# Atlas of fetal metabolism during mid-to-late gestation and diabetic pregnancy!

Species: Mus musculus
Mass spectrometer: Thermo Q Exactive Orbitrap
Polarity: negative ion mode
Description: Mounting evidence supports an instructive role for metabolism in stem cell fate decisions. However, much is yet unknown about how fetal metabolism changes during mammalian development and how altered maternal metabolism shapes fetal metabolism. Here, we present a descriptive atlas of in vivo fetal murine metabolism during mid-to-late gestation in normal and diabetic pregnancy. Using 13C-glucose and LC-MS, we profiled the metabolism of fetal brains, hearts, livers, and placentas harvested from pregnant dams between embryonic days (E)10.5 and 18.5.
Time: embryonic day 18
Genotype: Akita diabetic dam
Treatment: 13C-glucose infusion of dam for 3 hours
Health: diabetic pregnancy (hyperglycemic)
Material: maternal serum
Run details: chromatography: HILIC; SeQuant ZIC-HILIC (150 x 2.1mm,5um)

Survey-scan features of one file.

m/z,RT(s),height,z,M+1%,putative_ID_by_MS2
325.124,451,9.5e6,1,36,
331.144,451,2.9e6,1,18,
148.070,451,2.2e6,1,9,
328.134,451,1.7e6,-,-,
127.050,451,1.7e6,1,16,C5H7N2O2-
271.003,451,1.4e6,-,-,
123.991,451,8.8e5,-,-,
193.034,451,8.6e5,-,-,
329.137,451,6.3e5,-,-,
175.023,454,2.0e7,1,8,C6H7O6-
174.015,454,5.8e6,-,-,
311.108,454,9.9e5,1,26,
128.034,454,9.1e5,1,15,
292.057,454,7.6e5,1,18,
131.044,457,5.5e6,1,4,
165.018,457,9.5e5,-,-,
266.087,457,7.9e5,1,23,
132.028,460,2.7e6,-,-,
383.098,460,2.6e6,-,-,
147.028,460,8.8e5,1,9,C5H7O5-
371.081,460,7.0e5,-,-,
286.059,463,7.5e6,1,22,
245.011,463,4.2e6,1,9,
275.022,463,4.0e6,1,10,
215.066,463,3.3e6,1,9,
292.079,463,1.9e6,-,-,
263.008,463,1.1e6,-,-,
289.069,463,7.2e5,1,21,
188.055,466,1.7e6,1,17,
509.091,469,2.6e6,1,29,
475.097,469,9.1e5,1,28,
515.111,469,6.9e5,-,-,
329.093,472,1.6e6,1,10,
328.869,472,1.3e6,-,-,
328.970,472,8.9e5,-,-,
329.183,472,7.7e5,1,23,
351.010,472,7.6e5,-,-,
329.029,475,2.9e8,1,10,
659.065,475,1.4e7,1,26,
333.021,475,5.9e6,1,11,
163.988,475,1.8e6,-,-,
164.065,475,1.7e6,2,11,
164.033,475,1.6e6,2,12,
989.101,475,1.3e6,1,34,
164.004,475,1.2e6,-,-,
659.566,475,9.3e5,-,-,
163.956,475,8.1e5,-,-,
82.257,475,7.4e5,-,-,
73.231,475,6.6e5,-,-,
164.038,475,6.2e5,-,-,
164.010,478,2.1e8,2,11,
291.082,478,1.9e8,1,10,EDTA; C10H16N2O8 [M-H]-
721.065,478,1.2e7,1,23,
494.047,478,6.1e6,2,38,
486.058,478,5.4e6,2,49,
166.006,478,4.2e6,2,13,
651.076,478,2.8e6,2,62,
973.124,478,1.6e6,1,54,
164.509,478,1.3e6,-,-,
104.034,478,1.2e6,-,-,
165.008,478,1.1e6,2,27,
434.071,478,1.1e6,1,22,
816.094,478,9.3e5,2,51,
329.531,478,8.5e5,-,-,
329.002,478,6.5e5,-,-,
808.106,478,5.8e5,2,104,
329.072,478,5.8e5,-,-,
643.087,481,2.0e7,1,37,
478.069,481,2.6e6,2,52,
705.087,481,2.1e6,1,36,
643.588,481,1.3e6,1,34,
291.135,481,1.2e6,1,9,
291.065,481,1.1e6,-,-,
71.455,481,9.6e5,-,-,
291.214,481,9.6e5,-,-,
328.960,481,9.2e5,-,-,
496.042,481,9.2e5,-,-,
957.146,481,8.9e5,1,66,
156.043,481,7.5e5,-,-,
313.051,484,1.9e8,1,22,
156.021,484,8.7e7,2,18,
157.020,484,1.1e7,1,2,
627.110,484,8.8e6,1,49,
497.042,484,2.1e6,1,14,
157.521,484,1.0e6,2,17,
635.099,484,1.0e6,2,72,
495.040,484,9.1e5,-,-,
291.025,484,9.0e5,1,16,
164.031,484,8.1e5,2,23,
163.985,484,7.9e5,2,22,
248.017,484,7.2e5,-,-,
312.992,487,1.1e6,-,-,
312.902,487,7.2e5,-,-,
174.087,490,3.6e6,1,19,
131.081,490,1.2e6,1,11,
343.993,493,3.6e6,1,12,
174.039,493,3.0e6,1,7,
315.040,496,7.0e6,1,11,
159.028,496,1.6e6,1,7,2-oxoadipate; C6H8O5 [M-H]-
286.001,496,8.2e5,1,9,
352.995,499,3.5e6,-,-,
351.996,499,2.8e6,-,-,
354.992,499,1.9e6,1,23,
161.044,499,1.3e6,1,7,
353.993,499,1.2e6,-,-,
175.993,499,8.6e5,-,-,
171.005,502,1.1e6,1,5,C3H8O6P-
224.022,502,9.8e5,1,6,
255.046,502,7.3e5,1,12,
147.028,505,6.9e6,-,-,
347.999,505,2.6e6,-,-,
274.103,505,9.1e5,1,26,
173.007,505,8.8e5,1,18,
173.495,505,5.8e5,-,-,
191.018,509,9.7e6,1,9,
347.001,509,5.3e6,-,-,
209.029,509,4.2e6,1,8,
348.996,509,1.9e6,1,13,
401.055,509,1.8e6,1,19,
419.066,509,1.2e6,1,19,C12H19O16-
172.996,509,1.2e6,1,3,
383.045,509,1.1e6,1,18,C12H15O14-
129.018,512,4.2e6,1,8,
239.015,512,2.0e6,-,-,Cystine; C6H12N2O4S2 [M-H]-
147.028,515,9.9e6,1,12,
117.018,518,9.9e6,-,-,
118.021,518,1.8e6,1,3,
427.963,518,8.9e5,-,-,
353.147,518,8.7e5,-,-,
119.024,518,8.3e5,-,-,
145.012,531,1.9e7,1,18,
96.968,531,5.1e6,-,-,
101.023,531,4.1e6,-,-,
193.034,531,1.0e6,1,15,
102.026,531,7.5e5,-,-,
96.968,541,5.8e7,1,0,
194.945,541,3.8e7,1,0,
292.922,541,1.9e7,1,0,
176.934,541,9.4e6,-,-,
390.898,541,3.9e6,-,-,
512.820,541,1.8e6,1,5,
103.002,541,9.6e5,1,11,
488.875,541,9.5e5,-,-,
610.796,541,9.4e5,1,6,
136.022,541,6.8e5,-,-,
179.054,544,1.2e6,1,6,
133.012,547,6.9e7,-,-,
78.957,547,4.3e6,-,-,
190.034,550,1.5e6,1,6,
230.990,550,9.7e5,1,19,
132.971,550,8.2e5,-,-,
133.007,550,8.0e5,1,7,
133.053,550,7.7e5,1,18,
275.020,550,7.3e5,-,-,
133.031,550,5.9e5,1,8,
134.016,553,1.9e7,1,3,
135.019,553,9.3e6,-,-,
115.002,553,8.5e6,1,12,
136.022,553,6.3e6,1,11,
132.996,553,1.2e6,-,-,
132.973,553,8.5e5,1,18,
133.054,553,7.9e5,1,18,
133.028,553,7.7e5,1,14,
133.018,553,7.5e5,1,18,
389.058,559,3.9e6,1,12,
207.013,569,7.1e6,1,8,
135.028,572,1.2e7,1,7,
152.985,572,1.2e6,1,3,
411.028,572,1.1e6,1,22,
315.040,578,2.2e6,1,12,
425.079,578,9.9e5,1,19,
627.110,581,9.3e5,1,47,
313.051,584,5.5e7,1,20,
329.029,584,2.7e7,1,10,
353.009,584,2.9e6,1,14,
230.995,584,1.9e6,1,10,C8H7O6S-
643.087,584,6.5e5,1,43,
156.021,587,2.2e7,2,13,
164.010,587,1.4e7,2,11,
621.118,587,3.7e6,1,23,
157.020,587,2.6e6,-,-,
290.954,587,2.1e6,1,16,
523.085,587,1.6e6,1,16,
176.000,587,1.0e6,-,-,
145.055,587,6.0e5,-,-,
291.082,590,4.9e8,1,11,
145.036,590,5.7e7,1,1,
123.041,590,1.3e7,-,-,
583.171,590,1.2e7,1,24,C20H31N4O16-
605.140,590,8.5e6,1,36,
145.538,590,5.9e6,1,2,
427.963,590,5.0e6,1,11,
143.081,590,2.0e6,1,5,
187.071,590,1.4e6,1,8,
72.771,590,1.3e6,-,-,
897.230,590,1.2e6,1,46,
222.483,590,1.0e6,2,14,
203.066,590,1.0e6,-,-,
720.053,590,8.9e5,1,32,
913.208,590,6.8e5,1,40,
